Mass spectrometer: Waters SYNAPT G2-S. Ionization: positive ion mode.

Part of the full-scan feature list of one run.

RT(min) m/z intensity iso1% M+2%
23.14 504.430 2.7e2 - -
23.14 567.325 2.7e2 - -
23.14 438.384 5.1e2 - -
23.14 1068.656 4.9e2 68 -
23.14 654.409 3.4e2 - -
23.14 314.885 2.8e2 - -
23.14 517.292 2.7e2 - -
23.14 291.224 2.6e2 - -
23.14 922.256 4.1e2 - -
23.14 628.509 3.8e2 63 -
23.14 728.432 3.6e2 - -
23.14 283.177 2.8e2 - -
23.14 399.272 2.7e2 - -
23.15 496.419 3.4e2 - -
23.15 896.245 3.3e2 - -
23.15 421.357 4.7e2 - -
23.15 351.907 4.6e2 - -
23.15 301.289 4.3e2 - -
23.15 477.265 3.8e2 - -
23.15 513.316 3.0e2 - -
23.15 1033.366 3.0e2 - -
23.15 283.267 2.7e2 - -
23.15 760.584 2.6e2 - -
23.15 308.711 3.1e2 59 -
23.15 565.359 2.9e2 - -
23.16 292.144 4.3e2 - -
23.16 577.323 3.4e2 - -
23.16 125.109 3.3e2 - -
23.16 1069.665 3.1e2 - -
23.16 561.338 3.0e2 - -
23.16 618.342 4.0e2 - -
23.19 1052.346 4.2e2 - -
23.20 149.025 3.7e2 - -
23.20 283.180 3.6e2 - -
23.20 304.306 3.1e2 - -
23.20 543.844 3.1e2 - -
23.20 452.400 2.9e2 - -
23.20 981.601 4.5e2 - -
23.20 431.315 3.7e2 - -
23.20 559.374 3.3e2 - -
23.20 361.365 3.3e2 - -
23.20 399.253 2.7e2 - -
23.20 488.349 3.6e2 - -
23.20 447.277 3.3e2 - -
23.20 1053.343 2.6e2 - -
23.20 576.334 2.5e2 - -
23.21 320.241 5.1e2 - -
23.21 386.752 3.1e2 - -
23.21 292.139 2.6e2 - -
23.22 314.883 3.2e2 - -
23.22 320.297 2.7e2 - -
23.22 804.494 2.7e2 - -
23.22 1032.375 4.7e2 - -
23.22 916.217 4.2e2 - -
23.22 615.483 3.2e2 - -
23.23 1024.633 4.1e2 - -
23.23 272.262 3.2e2 - -
23.23 320.578 2.8e2 - -
23.23 488.852 2.7e2 - -
23.24 936.561 5.0e2 - -
23.24 399.312 3.7e2 - -
23.24 828.564 2.7e2 - -
23.24 621.337 2.6e2 - -
23.25 538.363 4.0e2 - -
23.25 283.176 3.0e2 - -
23.25 544.321 3.0e2 - -
23.25 585.482 2.8e2 - -
23.25 342.920 2.6e2 - -
23.25 290.892 3.1e2 - -
23.25 465.384 3.0e2 - -
23.25 503.432 2.9e2 - -
23.26 429.322 3.3e2 - -
23.26 834.614 3.3e2 - -
23.26 198.163 2.6e2 - -
23.26 1053.351 2.6e2 - -
23.26 543.323 5.0e2 - -
23.26 654.415 3.5e2 - -
23.26 629.509 2.9e2 - -
23.26 104.994 2.7e2 - -
23.26 279.095 2.6e2 - -
23.26 950.308 4.6e2 - -
23.26 352.241 4.5e2 - -
23.26 950.286 4.2e2 - -
23.26 463.315 2.9e2 - -
23.27 308.713 3.3e2 - -
23.27 487.365 3.0e2 - -
23.27 618.337 2.6e2 - -
23.27 896.240 4.1e2 - -
23.27 617.346 4.0e2 - -
23.27 504.308 2.8e2 - -
23.27 377.330 2.6e2 - -
23.27 981.612 4.3e2 - -
23.27 457.354 4.0e2 - -
23.27 320.243 3.7e2 - -
23.27 835.626 2.8e2 - -
23.27 544.323 2.6e2 - -
23.28 633.354 3.4e2 - -
23.28 439.388 3.1e2 - -
23.28 465.252 2.9e2 - -
23.28 577.334 2.6e2 - -
23.28 762.525 4.6e2 - -
23.28 505.277 4.4e2 - -
23.28 314.886 2.6e2 - -
23.29 368.429 2.9e2 - -
23.29 431.319 2.6e2 - -
23.29 380.340 4.9e2 - -
23.29 791.601 3.9e2 - -
23.29 399.251 2.8e2 - -
23.30 1032.350 5.0e2 - -
23.30 761.534 3.6e2 - -
23.30 533.268 3.6e2 - -
23.30 348.329 2.7e2 - -
23.30 274.182 2.6e2 - -
23.30 421.364 4.7e2 - -
23.30 595.364 4.0e2 - -
23.30 343.229 3.7e2 - -
23.30 488.349 3.2e2 - -
23.30 611.355 3.0e2 - -
23.30 290.891 2.9e2 - -
23.30 605.407 4.8e2 - -
23.30 653.401 4.5e2 - -
23.30 849.519 4.0e2 - -
23.30 279.093 3.5e2 - -
23.30 1004.346 3.2e2 - -
23.30 361.366 3.0e2 - -
23.31 346.313 3.3e2 - -
23.31 330.257 2.7e2 - -
23.31 240.235 3.9e2 - -
23.31 386.750 3.4e2 - -
23.31 923.282 3.2e2 - -
23.31 364.319 2.8e2 - -
23.31 279.283 2.6e2 - -
23.31 335.345 4.1e2 - -
23.31 532.767 2.6e2 - -
23.32 320.245 3.8e2 - -
23.32 399.309 3.4e2 - -
23.32 849.530 3.3e2 - -
23.32 533.353 2.8e2 - -
23.32 728.432 2.7e2 - -
23.32 660.519 2.5e2 - -
23.32 937.588 4.2e2 - -
23.32 139.125 5.0e2 - -
23.32 761.543 2.7e2 - -
23.33 301.287 4.8e2 - -
23.33 1054.368 4.1e2 - -
23.33 505.332 3.7e2 - -
23.33 558.326 3.3e2 - -
23.33 124.026 2.8e2 - -
23.33 465.382 2.6e2 - -
23.33 805.539 5.0e2 - -
23.33 866.204 3.5e2 - -
23.33 896.230 3.5e2 - -
23.34 452.399 4.7e2 - -
23.34 421.362 4.3e2 - -
23.34 337.289 4.2e2 - -
23.34 503.306 4.0e2 - -
23.34 834.617 3.6e2 - -
23.34 283.219 2.6e2 - -
23.34 504.304 2.6e2 - -
23.34 760.535 3.7e2 - -
23.34 320.239 3.4e2 - -
23.35 804.504 4.4e2 - -
23.35 892.538 3.9e2 76 -
23.35 327.373 3.0e2 - -
23.35 125.109 2.8e2 - -
23.35 435.372 2.6e2 - -
23.36 413.267 3.5e2 - -
23.37 337.362 4.4e2 - -
23.37 790.587 4.1e2 - -
23.37 951.302 3.8e2 - -
23.37 762.523 4.7e2 - -
23.37 944.255 3.6e2 - -
23.37 325.216 3.5e2 - -
23.37 444.257 3.0e2 - -
23.37 327.376 3.0e2 - -
23.37 297.329 2.8e2 - -
23.37 896.240 3.7e2 - -
23.37 338.974 3.5e2 - -
23.37 654.409 3.3e2 - -
23.37 292.141 3.1e2 - -
23.37 282.282 2.8e2 - -
23.37 575.413 2.7e2 - -
23.37 308.714 2.6e2 - -
23.38 629.510 3.2e2 - -
23.38 320.297 2.7e2 - -
23.39 659.524 4.8e2 - -
23.39 804.495 4.9e2 - -
23.39 99.980 3.1e2 - -
23.39 503.280 2.7e2 - -
23.39 514.297 3.4e2 - -
23.39 457.351 3.4e2 - -
23.39 896.230 3.3e2 - -
23.40 727.429 4.5e2 46 38
23.40 560.343 3.9e2 - -
23.40 320.577 3.2e2 - -
23.40 258.281 3.0e2 - -
23.40 351.905 2.7e2 - -
23.40 305.897 3.3e2 - -
23.44 286.340 4.8e2 - -
23.44 513.312 3.7e2 - -
23.44 301.285 3.4e2 - -
23.44 950.289 4.0e2 - -
23.44 538.363 3.1e2 - -
23.45 747.575 4.2e2 - -
23.45 531.391 4.2e2 - -
23.45 240.235 3.8e2 - -
23.45 399.313 3.6e2 - -
23.45 338.971 3.4e2 - -
23.45 301.289 2.6e2 - -
23.45 653.413 5.1e2 - -
23.45 760.542 4.7e2 - -
23.45 567.333 3.5e2 - -
23.45 492.291 3.4e2 - -
23.45 435.372 3.1e2 - -
23.45 1068.310 3.0e2 53 -
23.45 319.290 4.9e2 - -
23.45 762.516 2.7e2 76 -
23.46 171.151 4.8e2 - -
23.46 461.275 4.7e2 - -
23.46 412.345 2.5e2 - -
23.46 91.056 4.0e2 - -
23.46 489.268 3.1e2 - -
23.46 512.420 2.8e2 - -
23.47 496.432 3.3e2 - -
23.47 421.355 3.1e2 - -
23.47 282.281 2.7e2 - -
23.47 283.266 2.6e2 - -
23.47 270.319 2.6e2 - -
23.47 195.123 5.1e2 - -
23.47 463.251 3.0e2 - -
23.47 504.335 4.7e2 - -
23.47 325.215 4.4e2 - -
23.47 960.218 3.7e2 46 -
23.47 760.532 3.1e2 - -
23.47 485.315 2.8e2 - -
23.47 198.161 2.7e2 - -
23.47 279.097 2.7e2 - -
23.48 727.425 4.8e2 - -
23.48 488.349 3.7e2 - -
23.48 503.284 2.6e2 - -
23.48 628.506 4.5e2 - -
23.48 611.355 3.4e2 - -
23.48 369.247 3.1e2 - -
23.48 541.455 3.0e2 - -
23.48 951.297 3.0e2 - -
23.48 431.310 2.9e2 - -
23.48 351.913 2.7e2 - -
23.48 545.343 2.7e2 - -
23.48 336.133 2.6e2 - -
23.48 895.241 4.5e2 41 -
23.48 326.365 3.0e2 - -
23.49 543.320 4.4e2 - -
23.49 463.316 4.0e2 - -
23.49 352.241 3.5e2 - -
23.49 633.345 3.2e2 - -
23.49 392.823 3.0e2 - -
23.49 429.288 2.6e2 - -
23.50 925.268 3.9e2 - -
23.50 361.365 3.1e2 - -
23.50 761.547 2.6e2 - -
23.50 448.263 4.2e2 - -
23.50 457.354 3.8e2 - -
23.50 595.368 3.4e2 - -
23.50 320.297 2.7e2 - -
23.50 368.429 3.3e2 - -
23.50 205.166 3.2e2 - -
23.50 1005.336 2.6e2 - -
23.51 1004.346 3.8e2 - -
23.51 320.239 3.2e2 - -
23.51 341.268 3.2e2 - -
23.51 515.357 2.9e2 - -
23.51 342.725 2.9e2 - -
23.51 672.416 2.7e2 - -
23.51 462.285 2.7e2 - -
23.52 567.334 4.2e2 - -
23.52 616.494 3.4e2 - -
23.52 314.885 3.1e2 - -
23.52 633.357 3.0e2 - -
23.52 205.087 2.5e2 - -
23.52 518.293 2.8e2 - -
23.54 827.583 3.0e2 - -
23.54 412.347 2.6e2 - -
23.55 762.525 4.7e2 - -
23.55 343.225 2.8e2 - -
23.55 388.182 2.7e2 - -
23.55 309.331 2.6e2 - -
23.56 540.446 5.0e2 - -
23.56 505.274 4.5e2 - -
23.56 505.331 3.8e2 - -
23.56 275.259 3.4e2 - -
23.56 488.349 3.4e2 - -
23.56 341.270 2.7e2 - -
23.57 541.456 2.9e2 - -
23.57 151.098 2.7e2 - -
23.57 391.347 2.5e2 - -
23.57 333.336 4.2e2 - -
23.57 577.325 3.0e2 - -
23.57 746.568 5.0e2 - -
23.57 728.430 2.7e2 - -
23.58 523.306 5.1e2 - -
23.59 331.719 5.1e2 - -
23.59 492.285 4.9e2 - -
23.59 527.445 4.6e2 - -
23.59 618.340 3.7e2 - -
23.59 325.219 3.3e2 - -
23.59 339.932 2.9e2 - -
23.59 320.292 3.8e2 - -
23.59 576.337 3.0e2 - -
23.59 361.368 3.9e2 - -
23.59 262.984 3.7e2 - -
23.59 312.365 3.0e2 - -
23.59 292.141 2.9e2 - -
23.60 421.228 3.5e2 - -
23.60 828.561 3.2e2 - -
23.60 180.980 2.6e2 - -
23.60 327.377 3.8e2 - -
23.60 605.403 3.5e2 - -
23.60 336.314 4.6e2 - -
23.61 463.313 4.3e2 - -
23.61 308.710 3.3e2 - -
23.61 544.321 2.8e2 - -
23.61 619.443 3.4e2 - -
23.61 896.236 3.3e2 - -
23.61 558.326 3.1e2 - -
23.61 1053.346 3.0e2 - -
23.61 1004.347 3.0e2 - -
23.62 575.417 3.1e2 - -
23.62 386.751 3.0e2 - -
23.62 377.332 2.7e2 - -
23.62 330.256 2.5e2 - -
23.62 492.289 5.0e2 - -
23.62 654.414 4.2e2 - -
23.62 945.246 4.1e2 - -
23.62 435.257 3.1e2 - -
23.62 279.287 3.0e2 - -
23.62 746.575 4.9e2 - -
23.62 489.267 3.2e2 - -
23.62 341.271 3.0e2 - -
23.62 346.315 2.9e2 - -
23.63 171.114 3.9e2 - -
23.63 485.317 3.8e2 - -
23.63 315.217 3.4e2 - -
23.63 457.357 3.4e2 - -
23.63 951.293 3.1e2 - -
23.63 762.528 4.4e2 - -
23.63 560.330 3.1e2 - -
23.63 104.994 2.8e2 - -
23.63 807.548 2.7e2 - -
23.63 449.262 2.5e2 - -
23.63 560.344 5.1e2 - -
23.63 514.414 4.2e2 - -
23.63 951.303 3.1e2 - -
23.63 1055.369 2.8e2 - -
23.63 538.363 2.8e2 - -
23.63 463.252 2.5e2 - -
23.63 391.290 2.5e2 - -
23.64 337.292 3.6e2 - -
23.64 1032.374 3.5e2 - -
23.64 790.595 2.9e2 - -
23.64 611.355 2.8e2 - -
23.64 806.549 4.7e2 - -
23.64 199.183 3.1e2 - -
23.65 515.355 5.1e2 - -
23.65 421.355 4.2e2 - -
23.65 297.244 3.7e2 - -
23.65 513.315 3.2e2 - -
23.65 421.228 3.4e2 - -
23.65 283.178 3.3e2 - -
23.68 471.328 4.5e2 - -
23.68 531.392 3.5e2 - -
23.68 305.893 3.2e2 - -
23.68 961.217 3.2e2 - -
23.68 505.326 3.1e2 - -
23.68 1068.302 3.0e2 - -
23.68 488.364 2.9e2 - -
23.69 256.970 3.9e2 - -
23.69 290.892 3.6e2 - -
23.69 605.409 4.3e2 - -
23.69 517.288 3.9e2 - -
23.69 320.577 3.0e2 - -
23.70 1054.365 4.6e2 - -
23.70 447.273 4.2e2 - -
23.70 399.312 3.7e2 - -
23.70 326.363 2.7e2 - -
23.71 492.288 4.0e2 - -
23.71 471.323 4.0e2 - -
23.71 377.330 3.6e2 - -
23.71 488.346 3.3e2 - -
23.71 950.307 4.2e2 - -
23.71 320.297 2.9e2 - -
23.73 760.538 4.8e2 - -
23.73 444.341 3.0e2 - -
23.73 314.884 2.8e2 - -
23.73 702.551 4.2e2 - -
23.73 271.315 3.8e2 - -
23.73 125.109 3.5e2 - -
23.73 139.125 3.3e2 - -
23.73 341.270 3.2e2 - -
23.74 702.540 4.7e2 - -
23.74 346.312 4.5e2 - -
